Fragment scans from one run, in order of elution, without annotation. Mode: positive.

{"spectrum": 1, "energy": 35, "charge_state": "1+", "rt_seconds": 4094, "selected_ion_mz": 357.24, "data": [[245.17, 5], [263.24, 4], [311.12, 2], [315.85, 2], [321.12, 9], [339.21, 100]]}

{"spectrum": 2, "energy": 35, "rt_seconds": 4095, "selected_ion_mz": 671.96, "data": [[234.01, 22], [237.15, 32], [256.11, 12], [295.19, 22], [321.17, 19], [324.50, 12], [361.46, 12], [470.02, 19], [481.18, 27], [482.34, 29], [490.78, 11], [501.13, 13], [509.42, 46], [523.44, 49], [537.43, 17], [548.91, 14], [555.49, 22], [565.61, 25], [567.48, 22], [581.76, 25], [583.79, 22], [588.29, 24], [610.49, 20], [612.86, 13], [613.68, 27], [623.63, 20], [626.10, 71], [635.43, 22], [637.86, 36], [641.96, 17], [646.24, 18], [646.95, 21], [653.75, 30], [654.50, 19], [663.30, 100], [672.04, 11]]}

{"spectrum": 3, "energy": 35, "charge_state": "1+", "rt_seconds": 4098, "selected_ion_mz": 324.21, "data": [[212.11, 2], [268.11, 100]]}

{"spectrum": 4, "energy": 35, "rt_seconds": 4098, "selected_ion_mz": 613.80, "data": [[237.16, 13], [263.36, 11], [277.12, 9], [351.11, 13], [356.02, 18], [381.11, 10], [382.28, 20], [395.25, 11], [409.46, 11], [411.19, 26], [421.14, 15], [433.96, 15], [446.38, 13], [466.99, 11], [473.57, 11], [479.28, 13], [483.36, 12], [493.23, 9], [497.47, 15], [507.21, 15], [509.93, 10], [525.31, 12], [539.22, 22], [541.29, 45], [551.59, 9], [553.09, 33], [553.70, 12], [555.37, 60], [567.25, 14], [569.18, 19], [572.24, 10], [579.45, 14], [585.02, 17], [589.87, 13], [595.20, 100], [596.35, 63]]}

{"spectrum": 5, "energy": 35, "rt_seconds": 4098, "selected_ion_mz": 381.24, "data": [[193.71, 2], [207.11, 2], [209.08, 4], [214.59, 2], [219.03, 2], [235.12, 2], [237.09, 5], [277.18, 3], [281.03, 4], [283.13, 3], [307.18, 3], [321.04, 6], [323.32, 2], [334.74, 5], [335.71, 4], [339.60, 3], [345.00, 2], [353.56, 2], [362.49, 6], [363.25, 100], [364.35, 5]]}

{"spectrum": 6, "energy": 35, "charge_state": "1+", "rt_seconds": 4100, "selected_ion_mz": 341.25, "data": [[121.04, 2], [135.08, 4], [146.97, 2], [187.09, 3], [217.17, 2], [247.26, 4], [281.25, 2], [305.20, 3], [309.16, 4], [323.25, 100], [341.27, 2]]}

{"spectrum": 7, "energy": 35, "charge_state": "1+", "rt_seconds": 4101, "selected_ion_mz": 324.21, "data": [[212.09, 3], [268.11, 100]]}

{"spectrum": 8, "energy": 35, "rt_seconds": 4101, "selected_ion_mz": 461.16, "data": [[291.16, 15], [323.16, 100], [443.31, 4]]}

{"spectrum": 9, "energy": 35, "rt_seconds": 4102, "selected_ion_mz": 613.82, "data": [[251.22, 20], [291.27, 34], [295.04, 46], [307.27, 37], [320.10, 23], [325.35, 23], [331.05, 23], [350.62, 43], [357.39, 39], [367.18, 44], [371.36, 30], [379.00, 28], [409.19, 19], [413.46, 100], [423.54, 40], [425.61, 26], [427.61, 27], [443.31, 24], [448.39, 19], [452.13, 33], [457.28, 28], [484.11, 37], [497.18, 39], [509.46, 86], [514.52, 20], [523.11, 29], [524.35, 40], [542.34, 34], [547.22, 36], [548.82, 31], [553.43, 43], [567.29, 45], [571.55, 27], [595.45, 89], [596.34, 80], [600.67, 20]]}

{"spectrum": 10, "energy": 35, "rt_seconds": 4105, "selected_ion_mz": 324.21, "data": [[212.06, 4], [268.13, 100]]}

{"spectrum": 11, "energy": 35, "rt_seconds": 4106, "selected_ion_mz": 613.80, "data": [[194.05, 13], [289.01, 25], [312.94, 19], [315.27, 19], [329.44, 13], [335.20, 16], [369.45, 22], [383.24, 14], [423.23, 40], [427.11, 12], [429.36, 12], [433.30, 28], [455.20, 11], [475.37, 13], [484.00, 16], [496.56, 13], [499.23, 16], [522.06, 23], [527.46, 19], [532.26, 17], [537.32, 12], [539.52, 28], [540.37, 11], [542.56, 13], [549.40, 17], [552.04, 17], [553.39, 29], [554.48, 20], [567.04, 11], [569.02, 33], [573.74, 13], [584.37, 25], [591.33, 10], [594.98, 22], [595.85, 100], [604.14, 13]]}

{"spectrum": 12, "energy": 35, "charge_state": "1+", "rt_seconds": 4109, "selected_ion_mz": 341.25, "data": [[307.34, 3], [325.24, 100]]}

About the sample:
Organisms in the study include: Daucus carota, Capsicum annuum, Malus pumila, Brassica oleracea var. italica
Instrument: LTQ-FT (Thermo Fisher Scientific)
This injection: organism: Daucus carota; isolate: KDRI2022_SE62_KP003; tissue: root
Title: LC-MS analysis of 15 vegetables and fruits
